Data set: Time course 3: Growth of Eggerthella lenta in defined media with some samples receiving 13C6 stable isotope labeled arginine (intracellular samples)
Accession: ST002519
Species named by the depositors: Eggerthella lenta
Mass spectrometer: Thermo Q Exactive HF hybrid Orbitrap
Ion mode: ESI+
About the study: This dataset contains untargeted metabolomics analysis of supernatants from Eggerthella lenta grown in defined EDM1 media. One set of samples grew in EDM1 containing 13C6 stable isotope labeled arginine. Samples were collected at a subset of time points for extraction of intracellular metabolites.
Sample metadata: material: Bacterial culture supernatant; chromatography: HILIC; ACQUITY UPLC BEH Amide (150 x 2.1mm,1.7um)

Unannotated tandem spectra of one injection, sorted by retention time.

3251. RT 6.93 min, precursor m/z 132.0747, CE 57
# m/z	INTENSITY
86.0965	100.0

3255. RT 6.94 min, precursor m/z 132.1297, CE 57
# m/z	INTENSITY
86.0965	100.0

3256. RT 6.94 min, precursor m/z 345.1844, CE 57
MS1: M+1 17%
# m/z	INTENSITY
86.0965	100.0
132.1021	94.9

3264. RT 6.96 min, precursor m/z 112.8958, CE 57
# m/z	INTENSITY
68.0493	11.5
70.0655	19.7
96.0811	12.1
112.8958	100.0

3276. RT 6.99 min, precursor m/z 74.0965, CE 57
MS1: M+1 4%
# m/z	INTENSITY
74.0965	100.0

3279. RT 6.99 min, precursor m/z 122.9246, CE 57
# m/z	INTENSITY
53.1166	93.9
79.3372	90.9
85.9555	100.0
105.6948	86.9

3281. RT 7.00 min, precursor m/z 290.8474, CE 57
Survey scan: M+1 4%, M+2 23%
# m/z	INTENSITY
122.9246	100.0
206.8861	10.5

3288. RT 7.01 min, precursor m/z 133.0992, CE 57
# m/z	INTENSITY
86.0965	22.7
87.0998	100.0
100.0754	4.3

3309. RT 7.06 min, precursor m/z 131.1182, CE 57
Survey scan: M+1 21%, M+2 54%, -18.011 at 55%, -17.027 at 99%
# m/z	INTENSITY
86.0965	100.0

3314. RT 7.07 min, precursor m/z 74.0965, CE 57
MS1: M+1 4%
# m/z	INTENSITY
74.0965	100.0

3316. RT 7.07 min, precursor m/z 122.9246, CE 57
# m/z	INTENSITY
75.8103	98.5
107.6456	96.7
118.4219	100.0

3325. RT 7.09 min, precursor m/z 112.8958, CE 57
# m/z	INTENSITY
68.0497	30.0
68.9617	19.8
70.0650	57.3
71.0168	20.5
100.9137	18.5
112.8959	100.0

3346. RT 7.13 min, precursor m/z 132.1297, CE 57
# m/z	INTENSITY
69.0700	17.2
86.0965	100.0

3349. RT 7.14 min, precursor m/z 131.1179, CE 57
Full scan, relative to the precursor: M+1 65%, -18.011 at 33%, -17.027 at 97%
# m/z	INTENSITY
69.0700	16.8
86.0965	100.0

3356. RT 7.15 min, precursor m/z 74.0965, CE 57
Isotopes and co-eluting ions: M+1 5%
# m/z	INTENSITY
74.0965	100.0

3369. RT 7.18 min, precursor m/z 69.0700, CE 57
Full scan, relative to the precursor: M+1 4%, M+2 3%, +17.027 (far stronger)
# m/z	INTENSITY
53.0024	100.0
69.0700	61.0

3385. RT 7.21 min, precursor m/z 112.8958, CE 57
# m/z	INTENSITY
55.9839	32.5
68.0495	40.6
70.0652	87.4
78.9808	29.1
96.0817	35.4
112.8957	100.0

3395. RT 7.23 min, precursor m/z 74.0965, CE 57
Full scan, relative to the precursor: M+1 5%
# m/z	INTENSITY
74.0965	100.0

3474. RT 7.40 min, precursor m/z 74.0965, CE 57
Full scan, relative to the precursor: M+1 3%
# m/z	INTENSITY
74.0965	100.0

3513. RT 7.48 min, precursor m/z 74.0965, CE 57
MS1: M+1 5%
# m/z	INTENSITY
74.0602	0.8
74.0966	100.0

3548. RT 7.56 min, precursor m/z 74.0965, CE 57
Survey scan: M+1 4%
# m/z	INTENSITY
74.0603	0.6
74.0965	100.0

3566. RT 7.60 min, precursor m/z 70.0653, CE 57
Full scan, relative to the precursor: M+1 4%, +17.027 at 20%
# m/z	INTENSITY
68.0497	2.0
70.0653	100.0

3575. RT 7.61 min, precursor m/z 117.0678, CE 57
# m/z	INTENSITY
70.0653	27.7
71.0686	100.0

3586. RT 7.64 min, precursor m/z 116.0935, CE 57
# m/z	INTENSITY
70.0653	100.0

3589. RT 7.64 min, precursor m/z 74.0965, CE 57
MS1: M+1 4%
# m/z	INTENSITY
74.0602	1.5
74.0965	100.0

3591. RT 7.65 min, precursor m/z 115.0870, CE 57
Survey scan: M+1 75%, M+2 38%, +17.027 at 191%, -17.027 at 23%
# m/z	INTENSITY
70.0652	100.0

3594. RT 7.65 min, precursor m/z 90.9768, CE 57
# m/z	INTENSITY
62.9820	90.9
65.0385	100.0
75.9955	77.7

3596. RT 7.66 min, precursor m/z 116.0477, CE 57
# m/z	INTENSITY
70.0653	100.0

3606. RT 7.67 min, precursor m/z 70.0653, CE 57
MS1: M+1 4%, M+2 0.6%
# m/z	INTENSITY
68.0496	2.1
70.0653	100.0

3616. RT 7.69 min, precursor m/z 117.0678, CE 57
# m/z	INTENSITY
70.0653	28.3
71.0686	100.0
72.0809	6.1

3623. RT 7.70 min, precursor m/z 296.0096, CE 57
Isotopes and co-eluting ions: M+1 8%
# m/z	INTENSITY
160.0347	100.0

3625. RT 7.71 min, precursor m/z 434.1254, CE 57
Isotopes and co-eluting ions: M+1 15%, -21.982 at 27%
# m/z	INTENSITY
160.0346	100.0
297.0798	27.2
434.1252	24.5

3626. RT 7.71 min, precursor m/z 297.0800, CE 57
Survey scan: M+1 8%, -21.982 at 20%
# m/z	INTENSITY
160.0347	100.0
297.0797	4.4

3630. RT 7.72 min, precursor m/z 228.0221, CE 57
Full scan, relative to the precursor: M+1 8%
# m/z	INTENSITY
160.0347	100.0

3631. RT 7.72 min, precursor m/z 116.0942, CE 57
# m/z	INTENSITY
70.0653	100.0

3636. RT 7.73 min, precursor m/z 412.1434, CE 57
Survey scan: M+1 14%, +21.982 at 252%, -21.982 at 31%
# m/z	INTENSITY
160.0347	100.0
297.0801	35.7

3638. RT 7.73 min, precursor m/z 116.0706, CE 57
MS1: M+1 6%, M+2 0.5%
# m/z	INTENSITY
70.0653	100.0
116.0707	15.2

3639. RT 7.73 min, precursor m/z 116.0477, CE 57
# m/z	INTENSITY
70.0653	100.0

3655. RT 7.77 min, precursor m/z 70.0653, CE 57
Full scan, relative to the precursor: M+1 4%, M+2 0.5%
# m/z	INTENSITY
68.0496	2.4
70.0653	100.0

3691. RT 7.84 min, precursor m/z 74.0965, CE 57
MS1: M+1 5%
# m/z	INTENSITY
74.0605	0.5
74.0965	100.0

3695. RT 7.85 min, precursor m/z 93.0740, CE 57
# m/z	INTENSITY
56.7509	100.0
82.6598	94.4

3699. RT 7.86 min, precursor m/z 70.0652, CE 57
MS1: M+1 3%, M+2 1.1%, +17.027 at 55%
# m/z	INTENSITY
68.0496	2.2
70.0653	100.0

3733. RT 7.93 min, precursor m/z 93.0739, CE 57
# m/z	INTENSITY
91.2049	100.0

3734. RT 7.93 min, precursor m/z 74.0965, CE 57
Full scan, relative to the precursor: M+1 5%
# m/z	INTENSITY
74.0603	0.9
74.0965	100.0

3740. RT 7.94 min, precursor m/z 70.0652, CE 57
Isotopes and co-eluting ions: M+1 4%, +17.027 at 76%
# m/z	INTENSITY
68.0497	2.1
70.0653	100.0

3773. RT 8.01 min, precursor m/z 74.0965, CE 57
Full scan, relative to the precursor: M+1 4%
# m/z	INTENSITY
74.0601	0.8
74.0965	100.0

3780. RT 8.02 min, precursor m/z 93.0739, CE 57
# m/z	INTENSITY
51.2890	93.5
61.5642	89.0
61.8860	90.7
63.4771	95.6
88.3969	98.2
91.5167	100.0

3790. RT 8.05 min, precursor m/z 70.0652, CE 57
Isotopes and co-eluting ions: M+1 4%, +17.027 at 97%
# m/z	INTENSITY
68.0496	2.1
70.0653	100.0

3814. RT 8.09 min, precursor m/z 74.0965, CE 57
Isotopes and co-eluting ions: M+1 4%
# m/z	INTENSITY
74.0602	1.0
74.0965	100.0

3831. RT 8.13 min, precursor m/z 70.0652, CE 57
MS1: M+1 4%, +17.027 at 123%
# m/z	INTENSITY
68.0496	1.9
70.0653	100.0

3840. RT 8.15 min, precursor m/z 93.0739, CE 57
# m/z	INTENSITY
59.6878	90.4
85.3210	100.0

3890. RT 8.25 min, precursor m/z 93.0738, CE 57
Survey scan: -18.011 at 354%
# m/z	INTENSITY
72.5961	91.1
82.0953	100.0

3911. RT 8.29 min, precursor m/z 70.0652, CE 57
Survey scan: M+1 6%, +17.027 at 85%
# m/z	INTENSITY
68.0496	1.8
70.0653	100.0

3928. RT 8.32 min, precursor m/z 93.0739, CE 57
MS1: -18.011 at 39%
# m/z	INTENSITY
53.6068	100.0
54.9508	78.5
57.3003	87.5
61.4031	88.3

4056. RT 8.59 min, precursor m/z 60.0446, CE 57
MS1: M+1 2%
# m/z	INTENSITY
60.0446	100.0

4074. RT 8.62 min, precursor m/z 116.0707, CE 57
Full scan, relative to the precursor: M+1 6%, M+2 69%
# m/z	INTENSITY
70.0653	100.0
116.0707	11.9

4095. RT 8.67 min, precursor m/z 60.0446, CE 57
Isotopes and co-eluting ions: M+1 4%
# m/z	INTENSITY
60.0446	100.0
60.0811	0.9

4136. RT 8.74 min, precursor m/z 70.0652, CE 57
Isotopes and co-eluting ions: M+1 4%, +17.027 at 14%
# m/z	INTENSITY
68.0495	2.1
70.0652	100.0

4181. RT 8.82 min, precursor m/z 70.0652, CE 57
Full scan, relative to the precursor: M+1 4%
# m/z	INTENSITY
68.0497	2.2
70.0653	100.0

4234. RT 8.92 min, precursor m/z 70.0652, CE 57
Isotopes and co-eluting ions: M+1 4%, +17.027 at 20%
# m/z	INTENSITY
68.0496	2.0
70.0653	100.0

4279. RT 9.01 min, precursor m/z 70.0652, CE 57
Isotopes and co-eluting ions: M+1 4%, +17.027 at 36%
# m/z	INTENSITY
68.0496	1.7
70.0653	100.0

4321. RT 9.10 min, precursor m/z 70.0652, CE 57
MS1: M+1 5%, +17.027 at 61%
# m/z	INTENSITY
68.0497	2.3
70.0653	100.0

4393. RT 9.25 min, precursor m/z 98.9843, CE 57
# m/z	INTENSITY
57.9351	0.7
98.9843	100.0

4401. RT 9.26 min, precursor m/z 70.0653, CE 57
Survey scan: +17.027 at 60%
# m/z	INTENSITY
68.0497	1.8
70.0653	100.0

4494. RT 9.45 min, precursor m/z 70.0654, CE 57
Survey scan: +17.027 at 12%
# m/z	INTENSITY
68.0497	2.2
70.0652	100.0

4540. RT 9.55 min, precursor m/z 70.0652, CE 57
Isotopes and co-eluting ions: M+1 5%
# m/z	INTENSITY
68.0497	2.2
70.0652	100.0

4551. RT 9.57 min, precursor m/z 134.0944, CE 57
# m/z	INTENSITY
70.0653	37.9
71.0686	100.0
117.0742	21.6

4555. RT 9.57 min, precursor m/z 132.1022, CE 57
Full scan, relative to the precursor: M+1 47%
# m/z	INTENSITY
70.0653	100.0
86.0965	7.8
116.0707	20.1

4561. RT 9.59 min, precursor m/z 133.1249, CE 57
# m/z	INTENSITY
70.0653	100.0
116.0707	20.8

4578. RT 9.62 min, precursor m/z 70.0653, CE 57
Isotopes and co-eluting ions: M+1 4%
# m/z	INTENSITY
68.0497	2.4
70.0653	100.0

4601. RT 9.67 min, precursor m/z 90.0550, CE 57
# m/z	INTENSITY
72.0810	100.0
90.0541	52.0

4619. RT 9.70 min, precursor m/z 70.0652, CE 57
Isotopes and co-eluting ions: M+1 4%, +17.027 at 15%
# m/z	INTENSITY
68.0497	2.1
70.0652	100.0

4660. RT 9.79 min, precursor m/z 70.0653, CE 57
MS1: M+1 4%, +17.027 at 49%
# m/z	INTENSITY
68.0496	1.8
70.0653	100.0

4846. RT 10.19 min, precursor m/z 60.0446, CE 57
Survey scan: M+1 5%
# m/z	INTENSITY
60.0446	100.0
60.0556	13.7
60.0811	3.5

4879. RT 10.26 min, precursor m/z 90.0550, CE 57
# m/z	INTENSITY
72.0809	100.0
90.0547	41.1

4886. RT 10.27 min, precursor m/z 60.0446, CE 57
# m/z	INTENSITY
60.0446	100.0
60.0557	15.9
60.0809	2.9

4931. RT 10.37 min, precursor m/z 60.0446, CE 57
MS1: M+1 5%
# m/z	INTENSITY
54.9063	1.0
60.0446	100.0

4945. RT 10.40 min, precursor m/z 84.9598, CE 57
# m/z	INTENSITY
56.9650	100.0
68.0497	6.7
71.9520	60.4
84.9598	92.0

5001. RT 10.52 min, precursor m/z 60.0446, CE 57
# m/z	INTENSITY
51.5630	1.0
60.0446	100.0

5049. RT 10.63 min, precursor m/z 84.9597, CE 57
# m/z	INTENSITY
56.9651	100.0
71.9520	57.5
84.9598	72.0

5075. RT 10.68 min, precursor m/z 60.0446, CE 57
# m/z	INTENSITY
60.0447	100.0
60.0810	4.1

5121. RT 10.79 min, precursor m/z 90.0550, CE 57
# m/z	INTENSITY
72.0807	100.0
90.0547	44.3

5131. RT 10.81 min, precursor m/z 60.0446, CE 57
# m/z	INTENSITY
60.0446	100.0
60.0811	5.7

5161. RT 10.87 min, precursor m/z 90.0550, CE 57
# m/z	INTENSITY
72.0810	100.0
90.0553	31.0

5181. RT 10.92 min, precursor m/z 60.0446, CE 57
# m/z	INTENSITY
58.9402	0.9
60.0446	100.0
60.0810	6.2

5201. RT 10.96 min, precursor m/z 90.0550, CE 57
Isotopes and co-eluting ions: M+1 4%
# m/z	INTENSITY
72.0808	100.0
90.0550	52.3

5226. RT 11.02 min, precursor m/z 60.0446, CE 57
# m/z	INTENSITY
52.8282	1.0
53.6524	1.1
60.0447	100.0

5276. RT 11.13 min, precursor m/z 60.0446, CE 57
# m/z	INTENSITY
60.0446	100.0
60.0672	0.9
60.0809	5.9

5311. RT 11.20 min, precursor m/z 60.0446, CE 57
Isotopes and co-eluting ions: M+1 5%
# m/z	INTENSITY
60.0446	100.0
60.0810	5.9

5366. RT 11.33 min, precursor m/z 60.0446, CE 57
# m/z	INTENSITY
60.0447	100.0
60.0558	12.5
60.0810	6.5

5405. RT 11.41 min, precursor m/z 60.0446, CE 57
# m/z	INTENSITY
60.0446	100.0
60.0809	6.1
